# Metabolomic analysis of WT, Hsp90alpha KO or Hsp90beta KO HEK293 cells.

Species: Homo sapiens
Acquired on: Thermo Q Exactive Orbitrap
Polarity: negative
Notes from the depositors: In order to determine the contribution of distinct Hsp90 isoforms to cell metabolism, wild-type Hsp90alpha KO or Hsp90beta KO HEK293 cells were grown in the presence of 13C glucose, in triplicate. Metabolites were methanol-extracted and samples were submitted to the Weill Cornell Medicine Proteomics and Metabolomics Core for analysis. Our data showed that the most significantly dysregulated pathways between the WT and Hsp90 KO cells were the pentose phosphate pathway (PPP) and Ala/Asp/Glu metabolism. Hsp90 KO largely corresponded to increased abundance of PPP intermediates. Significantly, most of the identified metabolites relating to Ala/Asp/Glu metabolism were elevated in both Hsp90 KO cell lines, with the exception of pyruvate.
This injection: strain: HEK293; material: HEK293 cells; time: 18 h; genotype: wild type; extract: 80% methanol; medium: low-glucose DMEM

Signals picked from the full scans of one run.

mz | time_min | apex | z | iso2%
120.012 | 11.78 | 8.2e4 | - | -
304.044 | 11.78 | 7.8e4 | - | -
119.054 | 11.78 | 5.5e4 | - | -
157.025 | 11.78 | 5.3e4 | - | -
128.072 | 11.78 | 3.6e4 | - | -
517.112 | 11.80 | 3.2e5 | - | -
401.015 | 11.80 | 2.6e5 | - | -
349.040 | 11.80 | 2.5e5 | - | -
454.078 | 11.80 | 2.2e5 | - | -
222.058 | 11.80 | 2.1e5 | - | -
134.028 | 11.80 | 1.7e5 | - | -
406.032 | 11.80 | 1.0e5 | - | -
162.023 | 11.80 | 9.7e4 | - | -
615.167 | 11.80 | 9.7e4 | - | -
176.021 | 11.80 | 8.8e4 | - | -
448.091 | 11.80 | 7.0e4 | - | -
135.020 | 11.80 | 4.1e4 | - | -
346.030 | 11.82 | 2.9e5 | - | -
382.042 | 11.82 | 2.8e5 | - | -
337.001 | 11.82 | 2.3e5 | - | -
558.067 | 11.82 | 9.7e4 | - | -
343.020 | 11.82 | 9.0e4 | - | -
301.026 | 11.82 | 8.6e4 | - | -
116.043 | 11.82 | 6.6e4 | - | -
184.062 | 11.82 | 5.7e4 | - | -
205.073 | 11.82 | 5.4e4 | - | -
117.075 | 11.82 | 4.6e4 | - | -
199.098 | 11.82 | 4.2e4 | - | -
140.012 | 11.84 | 2.4e5 | - | -
185.057 | 11.84 | 1.2e5 | - | -
229.012 | 11.84 | 9.6e4 | - | -
253.983 | 11.84 | 8.9e4 | - | -
274.141 | 11.84 | 8.6e4 | - | -
604.133 | 11.84 | 7.7e4 | - | -
143.046 | 11.84 | 6.6e4 | - | -
165.067 | 11.84 | 6.5e4 | - | -
102.028 | 11.84 | 6.0e4 | - | -
728.158 | 11.84 | 5.4e4 | - | -
157.014 | 11.84 | 5.3e4 | - | -
163.015 | 11.84 | 4.8e4 | - | -
